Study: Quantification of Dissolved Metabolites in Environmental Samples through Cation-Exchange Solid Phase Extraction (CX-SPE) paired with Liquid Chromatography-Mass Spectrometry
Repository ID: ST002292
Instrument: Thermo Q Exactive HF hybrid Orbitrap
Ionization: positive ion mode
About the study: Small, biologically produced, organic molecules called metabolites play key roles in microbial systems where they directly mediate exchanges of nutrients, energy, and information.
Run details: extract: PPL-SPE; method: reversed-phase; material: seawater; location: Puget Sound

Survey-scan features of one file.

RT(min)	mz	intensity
9.92	124.041	1.0e5
9.94	142.034	1.4e5
9.94	95.050	3.1e5
9.94	468.166	8.8e4
9.95	239.623	7.0e4
9.95	267.091	6.9e4
9.96	430.202	3.3e5
9.96	371.093	4.1e5
9.97	315.254	1.2e5
9.99	274.036	2.8e5
9.99	278.911	1.1e5
10.00	302.306	2.0e5
10.00	167.994	1.5e5
10.01	124.042	1.1e5
10.01	188.564	3.4e5
10.01	218.102	1.0e5
10.01	440.176	7.9e4
10.04	458.197	1.7e5
10.05	380.150	1.5e5
10.05	408.181	8.8e4
10.06	162.985	7.1e4
10.08	111.021	3.3e5
10.09	124.041	1.2e5
10.10	143.011	2.8e5
10.11	285.112	2.4e5
10.12	103.038	1.2e5
10.13	371.093	3.3e5
10.13	336.254	8.3e4
10.13	488.226	3.3e5
10.13	102.092	1.8e5
10.13	255.232	1.1e5
10.14	447.200	8.7e4
10.15	347.216	2.1e5
10.15	325.238	8.3e4
10.17	258.280	2.0e5
10.19	279.232	7.6e4
10.19	111.021	3.4e5
10.20	167.549	1.1e5
10.22	94.546	1.2e5
10.22	437.176	7.0e4
10.22	536.244	6.9e4
10.23	319.227	3.1e5
10.23	458.197	1.4e5
10.23	147.044	7.9e4
10.23	293.212	6.5e4
10.24	188.564	3.3e5
10.24	286.942	2.2e5
10.24	221.118	1.4e5
10.25	124.041	9.9e4
10.27	442.202	1.8e5
10.27	95.050	2.5e5
10.27	313.228	7.0e4
10.28	399.251	3.0e5
10.28	318.301	1.7e5
10.30	358.981	1.1e5
10.31	322.296	1.8e5
10.31	305.269	1.5e5
10.31	148.025	1.4e5
10.31	309.207	8.9e4
10.32	261.243	7.5e4
10.32	327.251	7.3e4
10.33	95.050	2.6e5
10.33	163.076	1.8e5
10.33	365.137	1.1e5
10.34	343.155	9.9e4
10.34	94.547	8.0e4
10.34	388.213	7.6e4
10.34	102.092	1.8e5
10.34	380.150	9.9e4
10.35	124.042	1.0e5
10.36	293.175	1.4e5
10.36	312.254	6.6e4
10.37	356.280	1.2e5
10.38	216.097	1.2e5
10.38	470.197	9.3e4
10.38	430.244	8.5e4
10.38	275.201	7.1e4
10.38	188.564	3.7e5
10.38	442.202	1.5e5
10.39	140.015	9.2e4
10.40	271.227	3.7e5
10.40	536.244	7.4e4
10.40	102.092	1.8e5
10.41	104.532	8.3e4
10.41	167.549	1.3e5
10.42	300.290	6.5e4
10.43	219.175	2.1e5
10.44	124.041	1.0e5
10.45	249.185	2.9e5
10.46	293.212	1.6e5
10.46	380.078	9.9e4
10.46	141.014	9.1e4
10.48	188.564	3.3e5
10.48	502.242	2.3e5
10.48	106.029	9.6e4
10.49	111.021	3.2e5
10.51	94.546	1.1e5
10.52	188.564	3.0e5
10.52	124.041	1.1e5
10.53	327.253	2.4e5
10.53	102.092	1.8e5
10.53	347.212	1.3e5
10.53	600.469	8.2e4
10.53	437.175	7.0e4
10.54	556.443	2.4e5
10.54	233.136	7.5e4
10.55	327.079	4.0e5
10.55	512.417	3.5e5
10.55	372.136	1.3e5
10.56	437.215	1.6e5
10.56	94.546	1.1e5
10.56	281.248	7.2e4
10.57	460.291	6.9e4
10.57	380.338	3.0e5
10.57	311.165	1.1e5
10.58	336.311	1.6e5
10.58	429.319	9.3e4
10.58	363.311	8.2e4
10.58	332.965	6.4e4
10.60	293.212	1.4e5
10.60	269.190	1.2e5
10.60	453.258	8.9e4
10.61	288.233	1.5e5
10.61	115.016	1.8e5
10.63	233.194	4.1e5
10.64	94.546	1.2e5
10.65	105.034	1.1e5
10.65	124.042	1.0e5
10.65	301.141	1.5e5
10.66	343.155	4.5e5
10.66	486.192	7.5e4
10.66	388.212	4.2e5
10.66	360.181	3.7e5
10.66	232.081	8.4e4
10.67	502.349	7.3e4
10.67	188.564	3.2e5
10.67	600.469	7.8e4
10.68	556.443	8.7e4
10.69	512.417	1.3e5
10.69	480.336	9.3e4
10.69	219.607	9.1e4
10.69	402.250	7.3e4
10.70	277.180	1.2e5
10.70	324.217	1.4e5
10.70	205.086	6.9e4
10.71	102.092	1.7e5
10.71	458.323	9.5e4
10.71	102.041	6.4e4
10.71	271.206	1.9e5
10.71	468.390	1.4e5
10.71	124.041	1.1e5
10.71	280.163	9.5e4
10.72	102.533	4.5e5
10.72	424.364	2.0e5
10.72	285.112	8.2e4
10.73	102.092	1.7e5
10.73	228.232	1.1e5
10.74	336.311	2.1e5
10.74	380.338	1.7e5
10.74	363.311	8.8e4
10.74	341.267	7.1e4
10.74	634.454	6.7e4
10.75	319.285	1.3e5
10.76	546.401	9.3e4
10.76	590.427	9.1e4
10.77	94.546	1.2e5
10.77	275.258	1.0e5
10.77	475.298	7.0e4
10.77	347.212	3.3e5
10.77	116.015	1.2e5
10.77	211.581	7.2e4
10.77	292.285	6.8e4
10.79	502.375	9.4e4
10.80	414.322	1.4e5
10.80	420.290	1.2e5
10.80	458.348	1.0e5
10.81	102.092	1.6e5
10.82	281.169	8.3e4
10.82	208.117	6.9e4
10.83	238.199	6.8e4
10.83	388.306	6.6e4
10.84	370.296	1.9e5
10.84	360.275	3.5e5
10.84	95.050	2.4e5
10.84	333.106	1.1e5
10.84	365.230	7.5e4
10.84	375.251	7.3e4
10.85	411.094	2.4e5
10.85	297.083	2.3e5
10.85	190.072	1.1e5
10.85	326.269	8.5e4
10.85	232.128	8.3e4
10.85	234.547	7.4e4
10.85	223.064	2.1e5
10.85	406.139	2.1e5
10.85	434.170	1.5e5
10.85	371.102	1.4e5
10.85	332.295	1.2e5
10.86	548.244	6.8e4
10.88	188.564	3.1e5
